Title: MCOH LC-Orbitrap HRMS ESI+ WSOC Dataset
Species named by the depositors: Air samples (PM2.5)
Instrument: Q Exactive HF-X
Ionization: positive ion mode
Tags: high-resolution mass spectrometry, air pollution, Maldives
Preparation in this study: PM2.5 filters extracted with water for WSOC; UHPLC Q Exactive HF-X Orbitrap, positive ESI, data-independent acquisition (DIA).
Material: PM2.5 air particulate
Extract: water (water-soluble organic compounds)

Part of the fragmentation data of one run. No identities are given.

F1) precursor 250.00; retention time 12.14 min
213.1599, 5%
154.1228, 7%
114.0551, 9%
91.0595, 6%
89.0852, 4%
88.0818, 100%
83.0931, 11%
81.0773, 5%
79.0591, 4%
70.0653, 7%
59.0607, 15%
55.0546, 13%

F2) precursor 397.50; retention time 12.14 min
183.1939, 6%
182.1905, 50%
180.1748, 7%
171.1493, 11%
133.0860, 7%
105.0712, 7%
91.0595, 12%
89.0658, 8%
83.0931, 9%
81.0773, 12%
79.0591, 12%
67.0544, 7%
59.0606, 100%
55.0546, 20%

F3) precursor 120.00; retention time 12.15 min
105.0712, 28%
100.0791, 18%
95.0535, 26%
91.0594, 60%
83.0931, 19%
81.0773, 30%
79.0591, 42%
67.0544, 29%
65.0387, 27%
60.0447, 22%
59.0732, 21%
58.0654, 34%
55.0546, 100%
53.0389, 22%

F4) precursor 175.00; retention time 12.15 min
100.1155, 55%
89.0770, 9%
84.0956, 7%
83.0931, 100%
72.0445, 23%
55.0546, 62%

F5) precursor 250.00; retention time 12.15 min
213.1599, 5%
154.1227, 6%
114.0551, 10%
91.0595, 7%
89.0852, 4%
88.0817, 100%
83.0931, 12%
81.0773, 6%
79.0591, 4%
70.0652, 8%
59.0607, 16%
55.0546, 13%

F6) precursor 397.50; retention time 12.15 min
182.1905, 37%
180.1748, 6%
171.1493, 7%
133.0860, 9%
105.0712, 6%
100.1156, 5%
91.0595, 12%
89.0658, 11%
83.0931, 8%
81.0773, 11%
79.0591, 11%
67.0544, 7%
59.0607, 100%
55.0546, 19%

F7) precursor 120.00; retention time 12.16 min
105.0712, 27%
100.0791, 19%
95.0535, 27%
91.0595, 60%
83.0931, 20%
81.0773, 28%
79.0591, 42%
67.0544, 31%
65.0388, 28%
60.0447, 24%
59.0732, 21%
58.0654, 34%
55.0546, 100%
53.0389, 23%

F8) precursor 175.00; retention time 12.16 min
100.1155, 55%
89.0771, 8%
84.0956, 6%
83.0931, 100%
72.0445, 21%
55.0546, 62%

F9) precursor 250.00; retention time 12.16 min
209.2014, 5%
154.1227, 6%
114.0551, 9%
95.0535, 5%
91.0595, 8%
89.0852, 4%
88.0818, 100%
83.0931, 12%
81.0773, 6%
79.0591, 5%
70.0653, 8%
65.0388, 5%
59.0607, 16%
55.0546, 14%

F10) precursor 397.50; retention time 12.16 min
182.1905, 33%
180.1748, 5%
177.1123, 6%
171.1493, 5%
133.0860, 12%
105.0712, 5%
91.0595, 11%
89.0658, 13%
83.0931, 8%
81.0773, 10%
79.0591, 10%
67.0544, 7%
59.0607, 100%
55.0546, 18%

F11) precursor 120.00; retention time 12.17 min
105.0712, 24%
105.0348, 18%
95.0535, 24%
91.0595, 56%
83.0931, 18%
81.0773, 26%
79.0591, 39%
67.0544, 28%
65.0388, 26%
60.0447, 24%
59.0732, 21%
58.0654, 30%
55.0546, 100%
53.0390, 22%

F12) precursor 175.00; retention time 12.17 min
100.1155, 54%
89.0771, 7%
84.0956, 7%
83.0931, 100%
72.0445, 15%
55.0546, 58%
